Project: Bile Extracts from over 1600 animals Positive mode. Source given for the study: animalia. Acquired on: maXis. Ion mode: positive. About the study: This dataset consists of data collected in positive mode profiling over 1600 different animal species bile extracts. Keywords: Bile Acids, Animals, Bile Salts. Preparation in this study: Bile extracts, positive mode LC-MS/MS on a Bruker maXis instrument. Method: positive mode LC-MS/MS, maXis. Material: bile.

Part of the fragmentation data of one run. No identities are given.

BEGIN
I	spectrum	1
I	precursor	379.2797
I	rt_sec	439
[379.281,100];[377.260,5];[184.073,5];[377.288,5];[105.072,5];[208.208,5];[107.087,3];[164.157,3]
[173.127,3];[264.277,3];[185.137,3];[109.082,3];[161.138,3];[241.190,3];[340.219,3];[149.137,3]
[187.108,3];[204.167,3];[223.107,3];[147.109,2]
END

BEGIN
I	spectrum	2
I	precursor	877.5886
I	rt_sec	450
[184.074,100];[877.587,75];[185.078,7];[615.424,5];[185.054,5];[821.514,5];[875.526,4];[217.107,3]
[485.240,3];[104.113,3];[140.069,3];[95.086,3];[337.171,3];[485.346,3];[528.341,3];[468.304,3]
[125.000,3];[859.592,3];[181.086,3];[521.313,3];[132.108,3];[359.161,3];[502.357,3];[749.518,3]
[435.356,3];[553.338,3];[171.073,2];[133.075,2];[346.232,2];[493.321,2];[373.320,2];[376.202,2]
[395.208,2];[657.537,2];[874.452,2];[144.042,2]
END

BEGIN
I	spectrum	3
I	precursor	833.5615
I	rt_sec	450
[184.073,100];[833.559,32];[185.078,5];[831.554,2]
END

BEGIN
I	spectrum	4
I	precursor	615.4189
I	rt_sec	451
[615.420,100];[184.072,5];[173.132,3];[335.253,3];[299.179,2];[301.206,2];[613.407,2];[315.204,2]
[613.440,2];[109.099,2];[271.199,2];[613.349,2];[579.367,2];[257.224,1];[251.175,1];[253.192,1]
[255.204,1];[203.049,1];[161.138,1];[612.514,1];[149.102,1];[133.103,1];[193.115,1];[185.071,1]
[293.204,1];[313.150,1];[314.187,1];[137.098,1];[155.083,1];[317.209,1];[197.131,1];[269.204,1]
[107.052,1];[337.218,1];[612.387,1];[213.164,1]
END

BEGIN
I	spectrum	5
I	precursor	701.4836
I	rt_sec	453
[701.480,100];[184.075,27];[699.389,8];[699.439,5];[335.251,4];[698.473,2];[351.257,2];[347.260,1]
[665.501,1];[698.430,1];[357.202,1];[147.115,1];[643.389,1];[253.189,1];[255.170,1];[389.303,1]
[663.478,1];[374.148,1];[187.115,1];[299.204,1];[685.396,1];[355.153,1];[686.418,1];[389.199,1]
[699.298,1];[345.217,1];[393.276,1];[659.305,1];[385.207,1];[391.313,1];[327.232,1];[347.162,1]
[383.192,1];[387.306,1];[699.250,1];[339.219,1]
END

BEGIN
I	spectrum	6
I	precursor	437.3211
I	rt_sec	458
[437.319,100];[184.071,6];[435.317,5];[435.271,4];[399.256,4];[138.067,2];[397.247,2];[434.348,2]
[136.995,2];[123.097,2];[135.087,2];[359.271,2];[397.281,2];[416.262,2];[168.006,2];[377.281,2]
[206.122,2];[248.212,2]
END

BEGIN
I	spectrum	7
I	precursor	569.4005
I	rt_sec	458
[569.402,100];[284.294,14];[184.076,13];[567.380,6];[248.246,5];[566.441,4];[287.138,3];[371.189,3]
[285.296,3];[183.173,3];[97.102,3];[115.043,3];[284.257,3];[394.343,3];[436.398,3];[99.080,3]
[371.131,3];[238.152,3];[536.354,3];[232.056,2];[116.109,2];[137.054,2];[213.003,2];[262.146,2]
[361.171,2];[149.064,2];[377.164,2];[211.116,2];[139.118,2];[170.088,2];[321.742,2]
END

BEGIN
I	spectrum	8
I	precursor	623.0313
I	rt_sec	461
[540.010,100];[623.031,90];[477.987,42];[558.018,30];[475.994,27];[393.968,24];[455.987,22];[413.973,19]
[415.969,18];[184.073,16];[331.952,13];[541.008,12];[457.985,10];[621.371,9];[373.968,8];[539.901,8]
[351.954,8];[289.945,6];[329.951,6];[353.954,6];[621.434,6];[559.015,6];[395.968,5];[391.958,5]
[125.989,4];[269.932,4];[267.939,4];[290.007,4];[621.298,4];[289.904,4];[185.095,4];[478.965,4]
[620.372,4];[291.937,4];[292.925,4];[411.988,4]
END

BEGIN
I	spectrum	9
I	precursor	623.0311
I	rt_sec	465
[540.002,100];[623.031,85];[477.992,34];[393.974,25];[558.019,25];[475.991,23];[455.988,22];[415.969,17]
[541.014,12];[184.072,12];[351.961,11];[621.399,9];[413.974,9];[478.983,8];[331.952,8];[373.959,8]
[333.953,7];[289.947,6];[125.994,6];[457.985,6];[411.986,6];[168.003,6];[290.008,5];[559.018,5]
[248.982,5];[475.929,5];[311.943,5];[621.343,5];[477.891,4];[187.111,4];[288.936,4];[353.947,4]
[250.913,4];[311.000,4];[292.917,4];[602.028,4]
END

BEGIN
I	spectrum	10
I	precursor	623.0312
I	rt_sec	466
[540.004,100];[623.032,95];[477.989,50];[558.024,34];[475.989,29];[455.993,21];[415.975,16];[393.963,15]
[541.010,15];[413.981,14];[184.076,12];[331.947,11];[351.959,11];[289.930,10];[373.968,10];[353.958,8]
[621.418,8];[621.373,7];[457.982,7];[245.937,6];[391.981,6];[558.999,6];[478.984,6];[416.952,5]
[395.967,5];[620.433,5];[287.942,5];[621.484,5];[288.936,5];[268.986,5];[309.944,5];[415.940,5]
[539.881,5];[269.941,5];[542.016,5];[620.477,5]
END

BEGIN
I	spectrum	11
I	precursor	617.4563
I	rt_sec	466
[617.457,100];[615.412,13];[184.074,9];[173.129,5];[540.006,5];[253.200,5];[189.125,4];[393.977,4]
[317.204,4];[614.450,3];[317.162,3];[185.128,3];[331.960,3];[557.955,3];[558.020,3];[475.969,3]
[255.215,3];[136.066,3];[477.984,2];[165.093,2];[197.132,2];[539.941,2];[191.174,2];[245.144,2]
[133.102,2];[255.185,2];[379.238,2];[290.940,2];[271.200,2];[299.198,2];[313.181,2];[331.907,2]
[247.172,2];[335.200,2];[572.395,2];[352.934,2]
END

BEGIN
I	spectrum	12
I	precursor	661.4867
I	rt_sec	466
[661.484,100];[184.074,69];[659.439,22];[349.225,12];[658.449,9];[173.136,8];[658.406,7];[337.170,6]
[659.347,6];[339.195,6];[349.188,6];[185.071,5];[185.130,5];[357.212,5];[347.260,5];[351.196,5]
[107.092,5];[285.163,5];[204.085,4];[184.026,4];[375.268,4];[658.522,4];[331.185,4];[362.196,4]
[659.519,4];[358.206,4];[385.224,4];[187.141,4];[353.169,4];[279.230,4];[641.371,4];[195.099,4]
[227.179,4];[350.275,3];[323.206,3];[398.175,3]
END

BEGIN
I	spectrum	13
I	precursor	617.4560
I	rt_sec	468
[617.458,100];[310.309,40];[615.420,39];[540.006,24];[184.070,24];[315.196,18];[332.290,18];[317.217,17]
[253.197,16];[174.139,14];[299.204,13];[257.217,12];[271.204,11];[333.292,11];[173.137,10];[193.115,9]
[558.017,8];[109.098,8];[189.118,8];[173.122,7];[188.116,7];[614.417,7];[201.155,7];[211.148,7]
[255.211,7];[256.038,7];[163.150,7];[147.097,7];[177.123,7];[271.161,7];[306.278,6];[241.197,6]
[313.182,6];[333.207,6];[361.212,6];[229.160,6]
END

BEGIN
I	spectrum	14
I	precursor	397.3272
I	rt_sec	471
[397.325,100];[159.121,6];[173.132,5];[184.077,4];[161.125,4];[241.193,4];[151.152,3];[349.135,3]
[191.179,3];[201.167,3];[228.188,3];[123.119,3];[339.222,3];[171.134,3];[163.120,3];[215.172,3]
[395.228,3];[109.106,3];[133.100,2];[189.014,2];[195.118,2];[315.200,2];[317.323,2]
END

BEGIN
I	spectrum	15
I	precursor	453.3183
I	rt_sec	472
[453.323,100];[184.073,10];[163.112,8];[451.298,7];[414.266,7];[200.187,7];[413.208,5];[215.142,5]
[243.202,5];[283.224,5];[187.152,5];[287.153,4];[413.297,4];[189.096,4];[197.141,4]
END

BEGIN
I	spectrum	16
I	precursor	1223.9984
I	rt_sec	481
[423.323,100];[441.335,36];[424.325,31];[184.072,15];[442.335,10];[464.352,10];[782.577,7];[782.548,6]
[823.664,5];[425.302,4];[783.565,3];[783.489,3];[442.276,3];[441.252,3];[465.352,2];[424.235,2]
[411.251,2];[723.496,2];[464.290,2]
END

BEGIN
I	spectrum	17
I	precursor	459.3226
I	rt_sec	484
[459.323,100];[456.456,8];[311.303,5];[184.079,5];[457.363,5];[135.109,5];[457.306,4];[197.132,4]
[176.114,3];[139.080,3];[201.127,3];[417.281,3];[203.171,3];[105.068,3];[421.292,3];[428.348,3]
[457.486,3];[419.315,3];[184.169,3];[368.353,3]
END

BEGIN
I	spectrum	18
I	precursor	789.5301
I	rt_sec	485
[184.073,100];[413.264,21];[399.248,17];[185.075,7];[411.250,5];[414.269,5];[400.250,4]
END

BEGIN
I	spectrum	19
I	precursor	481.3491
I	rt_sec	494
[481.347,100];[479.366,8];[441.327,4];[439.292,3];[438.297,2];[479.328,2];[479.288,2];[256.289,2]
[173.140,2];[401.267,2];[257.206,2];[317.248,2];[256.251,2];[104.050,2];[413.256,2];[441.250,2]
[197.077,2];[126.021,2];[95.073,2];[478.339,2];[276.234,1]
END

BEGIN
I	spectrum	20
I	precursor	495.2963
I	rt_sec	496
[495.303,100];[184.074,21];[493.314,16];[461.291,16];[455.312,11];[492.453,10];[493.347,8];[270.312,8]
[451.322,7];[246.202,7];[336.788,7];[455.352,6];[493.253,6];[147.117,6];[113.100,6];[165.079,6]
[298.335,6];[453.316,6];[471.326,6];[127.114,6];[242.279,6];[382.223,5];[438.422,5];[164.151,5]
[452.371,5];[454.291,5];[492.390,5]
END

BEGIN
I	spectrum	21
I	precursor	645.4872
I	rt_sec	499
[645.489,100];[643.447,20];[643.403,14];[643.362,9];[333.240,7];[173.134,5];[642.454,5];[332.129,4]
[301.157,4];[642.425,4];[349.205,4];[323.170,3];[339.174,3];[155.085,3];[335.155,3];[375.214,3]
[351.238,3];[337.182,3];[186.105,3];[295.216,3];[229.154,3];[329.172,3];[191.137,3];[184.076,3]
[296.290,3];[349.254,3];[365.216,3];[389.205,3];[642.606,3];[383.342,3];[253.188,3];[381.226,3]
[331.207,3];[260.120,3];[302.227,3];[357.205,3]
END

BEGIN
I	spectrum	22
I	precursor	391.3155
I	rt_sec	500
[391.310,100];[149.023,57];[184.072,15];[150.041,6];[389.259,5];[389.287,5];[121.026,5];[389.217,5]
[205.198,4];[149.053,4];[317.214,4];[207.121,4];[133.098,3];[185.062,3];[290.115,3];[95.085,3]
[389.353,3];[272.970,3]
END

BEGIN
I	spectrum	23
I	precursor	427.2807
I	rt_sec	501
[425.351,100];[427.274,32];[315.149,8];[95.089,8];[171.009,6];[147.114,6];[203.084,6];[425.265,6]
[271.230,5];[173.139,5];[157.110,5];[312.208,5];[247.232,5];[169.109,5];[97.102,5];[201.163,5]
[184.086,4];[247.070,4];[155.086,4];[185.022,4];[229.192,4];[411.383,4];[160.117,4];[203.186,4]
[212.113,4]
END

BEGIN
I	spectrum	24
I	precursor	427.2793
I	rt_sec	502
[425.358,100];[425.264,8];[411.359,7];[175.106,6];[145.099,6];[315.151,5];[109.107,4];[161.136,4]
[173.134,4];[412.353,4];[295.224,3];[411.291,3];[159.121,3];[121.104,3];[137.131,3];[135.120,3]
[199.135,3];[187.117,3];[184.069,3];[393.358,3];[341.290,2];[253.156,2];[369.318,2];[149.105,2]
[167.102,2];[253.130,2];[147.117,2];[337.267,2];[192.152,2];[189.133,2];[117.066,2];[183.122,2]
[253.192,2];[96.090,2];[171.018,2];[287.124,2]
END

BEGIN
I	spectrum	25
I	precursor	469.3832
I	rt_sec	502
[469.384,100];[467.346,8];[429.321,8];[429.288,4];[427.279,4];[401.305,3];[430.319,2];[155.007,2]
[431.318,2];[341.302,2];[447.333,2];[467.248,2];[453.378,1];[231.135,1];[136.128,1];[425.304,1]
[451.374,1];[163.147,1];[429.217,1];[466.368,1];[428.275,1]
END

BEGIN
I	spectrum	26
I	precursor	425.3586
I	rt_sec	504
[425.358,100];[423.314,17];[301.142,9];[226.217,7];[133.098,6];[177.170,6];[107.094,6];[123.117,6]
[175.152,5];[161.101,5];[270.290,5];[411.311,5];[161.064,5];[394.336,5];[389.287,4];[159.116,4]
[391.335,4];[188.160,4];[315.156,4];[148.119,4];[189.022,4];[137.107,4];[190.169,4];[142.921,4]
END

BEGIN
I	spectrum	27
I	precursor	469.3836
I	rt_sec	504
[469.384,100];[429.305,29];[427.281,19];[467.352,10];[428.273,7];[431.328,7];[184.077,6];[427.346,6]
[124.111,5];[108.088,5];[123.116,4];[145.104,4];[467.419,4];[127.055,4];[200.951,4];[183.051,4]
[428.308,4];[437.330,4];[136.125,4];[173.123,4];[401.294,4];[415.238,4];[139.082,4];[451.317,3]
[176.092,3];[341.296,3];[447.290,3];[167.104,3];[430.304,3];[466.438,3];[446.311,3]
END

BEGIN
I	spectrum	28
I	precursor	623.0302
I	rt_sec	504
[540.006,100];[623.029,93];[477.986,56];[621.452,43];[558.014,32];[455.988,22];[393.969,21];[475.997,20]
[331.952,19];[415.973,19];[621.376,18];[539.914,13];[620.427,13];[289.939,10];[269.938,10];[413.979,10]
[540.995,10];[351.955,8];[352.947,8];[255.212,7];[478.975,7];[619.437,7];[184.069,6];[411.990,6]
[333.942,6];[413.938,6];[477.931,6];[353.946,6];[354.938,6];[321.242,5];[415.939,5];[339.191,5]
[309.954,5];[457.962,5];[266.932,5];[291.938,5]
END

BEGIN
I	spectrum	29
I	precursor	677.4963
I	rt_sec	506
[677.495,100];[184.073,37];[675.438,16];[675.503,8];[674.476,4];[339.194,4];[674.522,3];[645.410,3]
[345.230,2];[185.080,2];[183.064,2];[346.248,2];[365.229,2];[373.191,2];[187.146,2];[192.158,2]
[341.195,2];[632.433,2];[347.209,2];[451.323,2];[674.417,2];[200.943,2];[184.137,2];[348.214,2]
[287.150,2];[319.174,2];[130.016,2];[351.254,2];[471.333,2];[673.487,2];[347.257,2];[376.218,2]
[609.014,2];[321.176,2];[395.277,2];[264.190,2]
END

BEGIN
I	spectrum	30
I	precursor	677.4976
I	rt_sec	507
[677.498,100];[675.422,28];[184.074,21];[674.484,4];[674.414,4];[675.338,3];[674.601,3];[199.098,2]
[184.031,2];[355.189,2];[674.537,2];[95.085,2];[643.448,2];[657.434,2];[185.081,2];[367.188,2]
[375.227,2];[483.305,2];[307.211,2];[188.061,2];[373.199,2];[359.151,2];[375.171,2];[675.589,2]
[104.115,2];[99.086,2];[145.104,2];[377.267,1];[104.099,1];[182.157,1];[315.155,1];[675.241,1]
[313.226,1];[200.936,1];[297.194,1];[337.175,1]
END

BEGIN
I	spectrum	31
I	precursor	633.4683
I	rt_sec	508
[633.467,100];[631.476,14];[184.078,7];[255.209,4];[631.349,4];[173.137,4];[257.218,3];[630.409,3]
[630.487,3];[299.204,3];[631.300,3];[285.186,2];[319.223,2];[618.418,2];[197.133,2];[253.191,2]
[337.230,2];[174.051,2];[333.240,2];[205.121,2];[211.134,2];[229.155,2];[184.058,2];[226.954,2]
[269.191,2];[271.199,2];[135.082,2];[339.279,2];[207.192,2];[258.232,2];[279.070,2];[317.197,2]
[323.186,2];[265.200,2];[375.209,2];[289.213,2]
END

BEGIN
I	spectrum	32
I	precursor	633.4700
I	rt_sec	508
[633.469,100];[631.466,13];[631.417,9];[630.453,5];[253.196,3];[184.064,3];[269.194,3];[375.217,3]
[229.156,3];[333.246,2];[571.403,2];[593.367,2];[226.932,2];[257.225,2];[356.207,2];[630.352,2]
[507.331,2];[337.176,2];[185.129,2];[339.239,2];[255.202,2];[323.210,2];[364.199,2];[209.221,2]
[285.176,2];[199.143,2];[382.205,2];[317.219,1];[630.398,1];[250.178,1];[181.085,1];[264.274,1]
[139.065,1];[147.122,1];[332.226,1];[352.217,1]
END

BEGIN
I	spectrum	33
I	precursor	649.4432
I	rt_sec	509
[649.442,100];[647.451,22];[335.251,18];[337.172,14];[333.243,12];[646.457,10];[184.078,9];[339.190,7]
[351.257,6];[338.168,5];[646.415,5];[349.234,5];[97.106,4];[321.187,4];[391.244,3];[444.308,3]
[645.485,3];[443.318,3];[359.223,3];[245.147,3];[340.213,3];[367.232,3];[646.527,3];[130.062,3]
[96.088,3];[347.265,2];[184.893,2];[334.222,2];[350.230,2];[406.254,2];[647.335,2];[336.251,2]
[346.279,2];[575.373,2];[379.195,2];[317.179,2]
END

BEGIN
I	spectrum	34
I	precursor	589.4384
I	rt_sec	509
[589.440,100];[229.152,6];[586.536,5];[197.133,3];[587.483,3];[147.083,3];[587.441,2];[173.114,2]
[587.559,2];[253.192,2];[359.231,2];[172.069,2];[335.180,2];[289.176,2];[587.363,2];[139.070,2]
[290.210,2];[189.121,2];[121.067,1];[253.166,1];[287.169,1];[183.948,1];[191.144,1];[164.146,1]
[215.093,1];[261.159,1];[184.076,1];[227.181,1];[127.032,1];[119.091,1];[207.076,1];[284.241,1]
[503.343,1];[159.060,1];[175.111,1];[273.224,1]
END

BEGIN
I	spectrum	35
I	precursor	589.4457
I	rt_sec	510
[589.442,100];[587.405,5];[147.080,5];[587.461,4];[199.096,4];[463.309,4];[184.075,3];[586.527,3]
[587.568,2];[335.212,2];[215.091,2];[587.325,2];[253.197,2];[135.119,2];[586.429,2];[156.080,2]
[289.133,2];[171.062,2];[229.190,2];[147.116,2];[159.117,2];[139.112,2];[191.185,2];[127.025,2]
[184.890,2];[587.523,2];[185.137,2];[239.087,2];[307.188,2];[199.020,1];[587.363,1];[463.276,1]
[213.109,1];[293.197,1];[531.383,1];[287.122,1]
END

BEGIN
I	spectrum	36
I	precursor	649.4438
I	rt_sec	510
[649.444,100];[647.429,48];[333.233,25];[337.177,20];[335.257,15];[349.236,10];[646.435,9];[646.491,8]
[646.400,6];[321.185,6];[443.305,6];[173.136,5];[336.250,4];[339.163,4];[322.182,4];[647.293,4]
[353.248,4];[335.201,4];[320.153,4];[351.257,4];[334.237,4];[347.198,3];[184.073,3];[135.115,3]
[338.176,3];[647.575,3];[265.257,3];[191.177,3];[293.195,3];[312.235,3];[231.210,3];[647.634,3]
[147.112,2];[335.177,2];[521.308,2];[287.195,2]
END

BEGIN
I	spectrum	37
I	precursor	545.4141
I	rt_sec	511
[545.412,100];[543.355,9];[419.283,4];[127.037,4];[333.173,3];[264.278,3];[294.145,3];[508.330,3]
[543.576,2];[542.372,2];[134.999,2];[179.102,2];[293.121,2];[543.535,2];[287.200,2];[347.210,2]
[502.379,2];[319.218,2];[153.127,2];[483.990,2];[521.271,2];[312.235,2];[160.112,2];[180.088,2]
[258.149,2]
END

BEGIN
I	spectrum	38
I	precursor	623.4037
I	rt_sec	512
[623.401,100];[540.005,79];[558.016,30];[477.991,28];[621.450,19];[621.420,18];[475.990,16];[393.966,16]
[455.992,12];[415.968,9];[331.952,9];[413.975,9];[541.006,9];[621.361,8];[415.935,8];[199.100,6]
[620.432,6];[290.931,6];[457.980,6];[557.952,6];[621.755,6];[188.075,5];[248.974,5];[215.082,5]
[339.184,5];[494.006,5];[621.818,4];[287.957,4];[309.942,4];[519.998,4];[539.884,4];[218.087,4]
[204.972,4];[351.969,4];[587.425,4];[588.435,4]
END

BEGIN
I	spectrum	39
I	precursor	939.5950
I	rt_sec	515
[939.597,100];[937.597,3];[184.075,3];[937.539,2];[937.678,2];[661.405,2];[936.663,2];[507.364,2]
[493.358,2];[302.176,1];[796.572,1];[509.381,1];[491.328,1];[937.462,1];[515.398,1];[506.403,1]
[783.572,1];[505.375,1];[287.161,1];[519.391,1];[505.415,1];[206.065,1];[377.234,1];[219.175,1]
[455.326,1];[481.342,1];[475.381,1];[783.537,1];[503.312,1];[665.954,1];[936.712,1];[329.172,1]
[529.352,1];[561.403,1];[499.282,1];[299.184,1]
END

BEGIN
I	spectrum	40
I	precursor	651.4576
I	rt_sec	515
[651.457,100];[649.442,56];[648.426,17];[349.229,16];[339.187,13];[351.249,12];[337.167,12];[269.188,9]
[333.212,9];[333.238,8];[335.261,7];[321.182,7];[249.148,6];[319.221,6];[371.185,6];[287.202,6]
[334.232,5];[287.180,5];[350.237,5];[647.461,4];[227.140,4];[341.198,4];[209.118,4];[316.199,4]
[340.191,3];[313.174,3];[647.431,3];[183.096,3];[649.308,3];[335.184,3];[97.102,3];[211.150,3]
[184.051,3];[349.155,3];[184.076,3];[338.184,3]
END
